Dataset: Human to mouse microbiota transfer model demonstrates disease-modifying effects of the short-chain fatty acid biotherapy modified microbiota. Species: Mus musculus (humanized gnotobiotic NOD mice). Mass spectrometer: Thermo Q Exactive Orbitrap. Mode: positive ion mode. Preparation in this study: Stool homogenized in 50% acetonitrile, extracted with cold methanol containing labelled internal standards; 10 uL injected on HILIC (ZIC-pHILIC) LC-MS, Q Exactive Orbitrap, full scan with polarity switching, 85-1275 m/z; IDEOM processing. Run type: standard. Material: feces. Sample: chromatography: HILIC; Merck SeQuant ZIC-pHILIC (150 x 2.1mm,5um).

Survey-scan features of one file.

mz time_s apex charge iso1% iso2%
420.1549 200 2.0e5 - - -
337.3477 200 1.5e5 - - -
362.2125 200 1.3e5 - - -
404.1321 200 9.7e4 - - -
355.3687 201 6.9e5 - - -
350.3432 201 4.1e5 - - -
546.4016 201 1.9e5 - - -
323.3314 201 1.8e5 - - -
114.0736 201 1.6e5 - - -
416.2678 201 1.4e5 - - -
332.0996 201 9.7e4 - - -
634.4534 202 1.5e5 - - -
313.1143 202 1.4e5 - - -
504.3217 202 1.4e5 - - -
325.3105 202 1.3e5 - - -
186.1243 202 9.5e4 - - -
236.0738 202 8.9e4 - - -
615.3046 203 1.3e5 - - -
357.0684 203 1.0e5 - - -
408.1367 204 6.8e5 1 26 -
300.2008 204 3.5e5 - - -
457.3065 204 3.1e5 - - -
295.3001 204 2.9e5 - - -
297.2786 204 1.9e5 - - -
147.0665 204 1.6e5 - - -
314.2695 204 1.5e5 - - -
255.2691 204 1.3e5 - - -
239.1502 204 9.6e4 - - -
190.0720 205 4.3e5 - - -
316.2851 205 4.2e5 - - -
283.2643 205 3.7e5 - - -
526.3237 205 3.7e5 - - -
360.3249 205 3.5e5 - - -
356.3724 205 2.0e5 - - -
399.2508 205 1.4e5 - - -
393.1083 205 1.4e5 - - -
142.1228 205 1.3e5 - - -
679.5727 205 1.1e5 - - -
354.2651 205 9.1e4 - - -
299.2586 206 5.9e5 1 24 -
392.1103 206 4.0e5 - - -
269.2479 206 3.7e5 - - -
321.3165 206 2.9e5 - - -
414.3216 206 2.2e5 - - -
291.1961 206 1.8e5 - - -
174.0407 206 1.8e5 - - -
682.5196 206 1.4e5 - - -
675.6761 206 1.2e5 - - -
298.2465 206 1.0e5 - - -
354.3373 207 5.2e5 - - -
287.2223 207 3.6e5 - - -
458.3481 207 2.3e5 - - -
614.3054 207 2.2e5 - - -
377.2298 207 1.7e5 - - -
409.2376 207 1.3e5 - - -
438.2670 207 1.3e5 - - -
301.0594 207 1.3e5 - - -
376.2979 207 1.1e5 - - -
142.1172 207 1.1e5 - - -
95.5324 207 9.9e4 - - -
293.2467 207 9.9e4 - - -
250.0389 207 9.4e4 - - -
271.2273 208 7.2e5 - - -
309.3157 208 3.6e5 - - -
325.2375 208 3.4e5 - - -
301.1416 208 2.1e5 - - -
502.3748 208 1.8e5 - - -
377.1926 208 1.8e5 - - -
280.2365 208 1.7e5 - - -
337.0756 208 1.4e5 - - -
306.3007 208 5.0e5 - - -
295.2267 208 4.4e5 - - -
267.2687 208 4.2e5 - - -
335.1183 208 2.5e5 - - -
311.2953 208 1.9e5 - - -
346.2589 208 1.9e5 - - -
285.2429 208 1.8e5 - - -
285.2219 208 1.3e5 - - -
326.3059 208 1.1e5 - - -
281.2843 209 6.3e5 - - -
303.2897 209 5.6e5 1 27 -
431.2477 209 4.0e5 - - -
281.2488 209 3.7e5 - - -
308.2954 209 3.4e5 - - -
300.0627 209 2.8e5 - - -
370.2956 209 2.6e5 - - -
313.1438 209 1.8e5 - - -
312.2538 209 1.4e5 - - -
166.0896 209 1.1e5 - - -
458.3100 210 2.1e5 - - -
482.4068 210 1.5e5 - - -
309.2991 210 1.4e5 - - -
270.2793 210 1.2e5 - - -
205.0865 211 7.2e5 - - -
352.3218 211 5.5e5 - - -
307.2271 211 2.9e5 - - -
120.0893 211 2.2e5 - - -
287.2372 211 2.0e5 - - -
324.0757 211 1.9e5 - - -
380.3376 211 1.7e5 - - -
267.1724 212 7.4e5 - - -
473.2656 212 7.0e5 1 41 -
275.2586 212 6.7e5 - - -
319.1870 212 6.2e5 - - -
297.2430 212 5.0e5 - - -
289.2741 212 4.4e5 - - -
367.2383 212 4.2e5 - - -
253.2167 212 4.2e5 - - -
264.0907 212 4.1e5 - - -
320.3167 212 4.0e5 - - -
330.2643 212 4.0e5 - - -
322.2745 212 3.4e5 - - -
313.2377 212 3.3e5 - - -
263.2373 212 2.9e5 - - -
278.2694 212 2.7e5 - - -
318.2278 212 2.7e5 - - -
314.3059 212 2.6e5 - - -
300.2902 212 2.6e5 - - -
293.1922 212 2.5e5 - - -
394.3531 212 2.5e5 - - -
312.3271 212 2.0e5 - - -
393.2878 212 2.0e5 - - -
351.7523 212 1.9e5 - - -
394.2439 212 1.8e5 - - -
468.3905 212 1.7e5 - - -
95.0855 212 1.6e5 - - -
679.4519 212 1.5e5 - - -
388.3427 212 1.4e5 - - -
284.2957 213 6.3e5 1 30 -
323.0788 213 3.1e5 - - -
631.2822 213 3.0e5 - - -
328.3212 213 1.5e5 - - -
147.1173 214 6.7e5 - - -
221.1176 214 3.7e5 - - -
311.1647 214 3.2e5 - - -
294.2070 214 3.2e5 - - -
272.2590 214 2.8e5 - - -
319.2263 214 2.4e5 - - -
128.9489 214 1.7e5 - - -
350.3253 214 1.6e5 - - -
225.1491 215 6.8e5 - - -
281.2674 215 6.6e5 - - -
119.0815 215 6.2e5 - - -
207.0324 215 5.8e5 - - -
613.2711 215 4.5e5 - - -
269.2114 215 4.1e5 - - -
249.0599 215 3.6e5 - - -
174.0848 215 2.2e5 - - -
680.2924 215 2.2e5 - - -
135.0757 215 2.2e5 - - -
220.1785 215 1.7e5 - - -
424.3641 215 1.6e5 - - -
332.1409 215 1.5e5 - - -
350.3068 215 1.3e5 - - -
265.1415 216 7.1e5 - - -
432.1769 216 4.9e5 - - -
442.2098 216 4.8e5 - - -
239.2374 216 4.3e5 - - -
282.1813 216 3.3e5 - - -
108.0585 216 3.3e5 - - -
351.2013 216 2.7e5 - - -
295.1179 216 2.6e5 - - -
432.1591 216 2.4e5 - - -
118.0864 216 2.0e5 - - -
326.2690 216 1.7e5 - - -
632.2830 216 1.3e5 - - -
336.3112 216 1.2e5 - - -
283.2829 217 5.7e5 - - -
193.1228 217 4.2e5 - - -
261.2429 217 3.6e5 - - -
397.2015 217 3.3e5 - - -
350.1814 217 3.0e5 - - -
165.0550 217 2.6e5 - - -
305.1717 217 2.6e5 - - -
440.2119 217 2.5e5 - - -
279.2515 217 2.3e5 - - -
332.2796 217 2.2e5 - - -
258.1012 218 6.1e5 - - -
161.0965 218 5.8e5 - - -
269.1757 218 4.1e5 - - -
213.1856 218 2.5e5 - - -
226.0611 218 2.0e5 - - -
191.1891 218 1.7e5 - - -
225.0438 219 5.5e5 - - -
227.1998 219 4.4e5 - - -
241.2167 219 3.4e5 - - -
405.2087 219 3.2e5 - - -
262.1443 219 2.5e5 - - -
360.1810 219 2.2e5 - - -
332.1000 219 1.8e5 - - -
209.1543 220 5.3e5 - - -
235.1697 220 5.0e5 - - -
330.2284 220 4.7e5 - - -
555.3179 220 4.3e5 - - -
260.1859 220 4.2e5 - - -
369.2309 220 4.0e5 - - -
321.2413 220 3.3e5 - - -
290.1967 220 3.3e5 - - -
329.0057 220 2.9e5 - - -
306.6476 220 2.7e5 - - -
